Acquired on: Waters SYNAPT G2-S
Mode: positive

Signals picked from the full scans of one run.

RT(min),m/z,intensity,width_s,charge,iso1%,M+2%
1.16,241.128,6.6e2,33,-,-,-
1.16,110.975,5.8e2,52,-,-,-
1.16,116.975,4.9e2,36,-,-,-
1.16,115.966,4.8e2,16,-,-,-
1.16,225.086,3.6e2,28,-,-,-
1.16,213.097,3.0e2,23,-,-,-
1.21,198.075,1.1e3,24,-,-,-
1.21,163.087,7.8e2,16,-,-,-
1.21,212.970,6.8e2,15,-,-,-
1.21,309.081,5.8e2,28,-,-,-
1.21,125.986,4.7e2,39,-,-,-
1.21,110.009,4.4e2,28,-,-,-
1.21,150.970,3.8e2,36,-,-,-
1.21,199.181,3.3e2,24,-,-,-
1.21,192.066,2.6e2,16,-,-,-
1.29,229.031,1.1e3,15,-,-,-
1.29,149.071,6.7e2,15,-,-,-
1.29,177.958,4.7e2,20,-,-,-
1.29,171.063,4.3e2,23,-,-,-
1.29,158.960,3.8e2,28,-,-,-
1.35,137.060,1.2e3,20,-,-,-
1.35,185.042,1.2e3,16,-,-,-
1.35,185.093,1.1e3,23,-,-,-
1.35,243.084,7.6e2,28,-,-,-
1.35,214.997,5.7e2,36,-,-,-
1.35,267.078,5.6e2,16,-,-,-
1.35,144.992,5.3e2,39,-,-,-
1.35,234.042,5.3e2,16,-,-,-
1.35,365.104,3.4e2,16,-,-,-
1.41,312.961,1.1e3,20,-,-,-
1.41,210.075,1.0e3,40,-,-,-
1.41,143.002,5.9e2,16,-,-,-
1.41,260.992,5.6e2,36,-,-,-
1.41,233.027,2.2e2,15,-,-,-
1.48,126.972,1.3e3,39,-,-,-
1.48,166.122,6.8e2,15,-,-,-
1.48,159.957,5.8e2,33,-,-,-
1.48,311.123,5.3e2,15,-,-,-
1.48,182.997,5.3e2,20,-,-,-
1.48,114.972,4.2e2,20,-,-,-
1.48,112.956,3.9e2,33,-,-,-
1.48,151.922,3.8e2,33,-,-,-
1.54,155.081,1.3e3,25,-,-,-
1.54,159.065,1.0e3,25,-,-,-
1.54,195.912,9.2e2,41,-,-,-
1.54,255.097,7.5e2,25,-,-,-
1.54,250.032,5.5e2,36,-,-,-
1.54,190.933,4.7e2,31,-,-,-
1.54,116.951,3.8e2,33,-,-,-
1.54,131.951,2.2e2,36,-,-,-
1.62,215.103,7.7e2,12,-,-,-
1.62,227.054,6.4e2,12,-,-,-
1.62,171.150,4.9e2,21,-,-,-
1.62,117.935,4.5e2,28,-,-,-
1.68,251.009,1.2e3,16,-,-,-
1.68,137.988,1.1e3,48,-,-,-
1.76,124.076,1.0e3,25,-,-,-
1.82,283.077,1.3e3,42,-,-,-
1.82,122.060,1.2e3,20,-,-,-
1.82,415.121,1.2e3,44,-,-,-
1.82,295.088,1.2e3,33,-,-,-
1.88,151.087,1.3e3,28,-,-,-
1.88,186.020,1.3e3,17,-,-,-
1.88,249.123,1.2e3,25,-,-,-
1.88,168.102,1.2e3,32,-,-,-
1.88,214.107,1.2e3,17,-,-,-
1.88,162.092,1.2e3,25,-,-,-
1.96,267.085,1.4e3,29,-,-,-
1.96,198.113,1.3e3,24,-,-,-
1.96,156.077,1.0e3,25,-,-,-
1.96,216.102,1.0e3,49,-,-,-
1.96,280.118,1.0e3,17,-,-,-
2.02,187.109,1.2e3,45,-,-,-
2.10,165.091,1.2e3,41,-,-,-
2.15,209.044,1.1e3,42,-,-,-
2.15,341.123,7.8e2,37,-,-,-
2.24,161.060,1.4e3,37,-,-,-
2.24,189.091,1.3e3,45,-,-,-
2.24,121.065,1.2e3,74,-,-,-
2.24,145.102,9.6e2,77,-,-,-
2.29,441.134,1.1e3,24,-,-,-
2.29,287.142,1.0e3,29,-,-,-
2.35,305.099,1.2e3,32,-,-,-
2.35,269.136,1.2e3,33,-,-,-
2.35,245.079,7.3e2,57,-,-,-
2.43,309.130,1.3e3,40,-,-,-
2.43,337.089,1.1e3,20,-,-,-
2.43,183.101,1.1e3,42,-,-,-
2.43,351.143,6.7e2,49,-,-,-
2.49,283.152,1.1e3,21,-,-,-
2.49,301.075,9.6e2,52,-,-,-
2.49,259.095,7.1e2,45,-,-,-
2.49,453.173,6.7e2,52,-,-,-
2.49,222.113,4.9e2,20,-,-,-
2.57,261.074,1.1e3,37,-,-,-
2.57,371.130,1.1e3,44,-,-,-
2.57,420.128,7.3e2,24,-,-,-
2.57,141.070,5.3e2,73,-,-,-
2.57,433.110,5.1e2,45,-,-,-
2.63,373.147,1.4e3,20,-,-,-
2.63,231.101,1.4e3,28,-,-,-
2.63,175.112,7.9e2,56,-,-,-
2.63,219.100,5.4e2,37,-,-,-
2.71,211.094,1.3e3,20,-,-,-
2.71,218.078,1.3e3,37,-,-,-
2.71,293.137,1.2e3,37,-,-,-
2.71,207.138,1.0e3,49,-,-,-
2.71,309.167,5.8e2,41,-,-,-
2.71,201.164,5.8e2,45,-,-,-
2.71,102.013,5.1e2,53,-,-,-
2.77,194.081,1.3e3,28,-,-,-
2.77,201.956,6.7e2,101,-,-,-
2.91,214.987,1.0e3,23,-,-,-
2.91,175.075,9.2e2,37,-,-,-
2.91,175.148,8.5e2,28,-,-,-
2.91,414.269,6.8e2,41,-,-,-
2.91,293.148,6.4e2,23,-,-,-
2.91,229.085,5.9e2,53,-,-,-
2.91,243.063,5.7e2,33,-,-,-
2.97,111.080,1.0e3,35,-,-,-
2.97,281.137,8.3e2,20,-,-,-
2.97,251.164,6.0e2,28,-,-,-
2.97,235.134,5.2e2,35,-,-,-
2.97,447.125,5.2e2,48,-,-,-
3.05,467.152,1.0e3,21,-,-,-
3.05,217.106,8.7e2,28,-,-,-
3.05,252.124,5.6e2,20,-,-,-
3.05,182.057,5.3e2,65,-,-,-
3.05,275.090,5.1e2,41,-,-,-
3.05,297.128,3.8e2,25,-,-,-
3.10,269.149,1.1e3,20,-,-,-
3.10,421.147,7.7e2,45,-,-,-
3.10,217.123,6.0e2,56,-,-,-
3.10,275.127,5.2e2,32,-,-,-
3.10,208.943,4.4e2,32,-,-,-
3.18,151.039,1.3e3,32,-,-,-
3.18,286.108,1.1e3,32,-,-,-
3.18,271.151,7.8e2,40,-,-,-
3.18,193.049,7.6e2,15,-,-,-
3.18,265.141,5.2e2,51,-,-,-
3.18,156.042,3.3e2,48,-,-,-
3.24,130.065,1.2e3,16,-,-,-
3.24,219.138,1.1e3,12,-,-,-
3.24,136.931,1.0e3,140,-,-,-
3.24,445.166,7.0e2,25,-,-,-
3.24,173.132,7.0e2,76,-,-,-
3.24,143.086,6.1e2,53,-,-,-
3.24,301.107,3.7e2,48,-,-,-
3.24,251.092,3.1e2,25,-,-,-
3.30,146.061,8.5e2,28,-,-,-
3.30,253.105,6.1e2,40,-,-,-
3.30,111.969,2.5e2,68,-,-,-
3.38,269.136,1.2e3,31,-,-,-
3.38,210.113,3.9e2,68,-,-,-
3.43,165.049,1.1e3,16,-,-,-
3.43,429.184,1.1e3,20,-,-,-
3.43,243.120,6.2e2,36,-,-,-
3.43,261.130,4.8e2,28,-,-,-
3.43,227.067,4.3e2,33,-,-,-
3.43,347.160,3.6e2,25,-,-,-
3.43,196.912,3.4e2,20,-,-,-
3.43,282.223,2.8e2,28,-,-,-
3.43,111.044,2.7e2,31,-,-,-
3.43,141.018,2.5e2,48,-,-,-
3.51,177.163,1.1e3,13,-,-,-
3.51,257.080,8.1e2,68,-,-,-
3.51,288.125,5.5e2,25,-,-,-
3.51,171.100,3.6e2,21,-,-,-
3.51,215.017,3.0e2,79,-,-,-
3.57,115.054,1.3e3,16,-,-,-
3.57,316.211,8.3e2,28,-,-,-
3.57,233.012,7.7e2,40,-,-,-
3.57,221.083,7.2e2,48,-,-,-
3.57,166.086,5.3e2,28,-,-,-
3.57,214.917,5.2e2,92,-,-,-
3.57,149.023,2.9e2,36,-,-,-
3.57,251.089,1.8e2,28,-,-,-
3.65,330.226,1.4e3,12,-,-,-
3.65,126.972,1.2e3,174,-,-,-
3.65,267.157,7.5e2,28,-,-,-
3.65,305.137,3.7e2,48,-,-,-
3.65,166.959,3.3e2,52,-,-,-
3.65,379.100,2.8e2,20,-,-,-
3.71,149.096,1.3e3,20,-,-,-
3.71,221.117,1.1e3,25,-,-,-
3.71,159.957,9.1e2,68,-,-,-
3.71,223.131,8.3e2,33,-,-,-
3.71,193.049,6.1e2,33,-,-,-
3.71,116.975,5.4e2,72,-,-,-
3.71,401.140,5.3e2,33,-,-,-
3.71,394.204,4.1e2,23,-,-,-
3.71,116.951,3.0e2,59,-,-,-
3.71,232.986,2.0e2,36,-,-,-
3.76,473.197,1.2e3,53,-,-,-
3.76,405.113,1.1e3,28,-,-,-
3.76,477.137,1.1e3,28,-,-,-
3.76,138.991,3.0e2,31,-,-,-
3.76,214.986,2.0e2,20,-,-,-
3.76,331.094,1.8e2,23,-,-,-
3.84,141.959,1.3e3,248,-,-,-
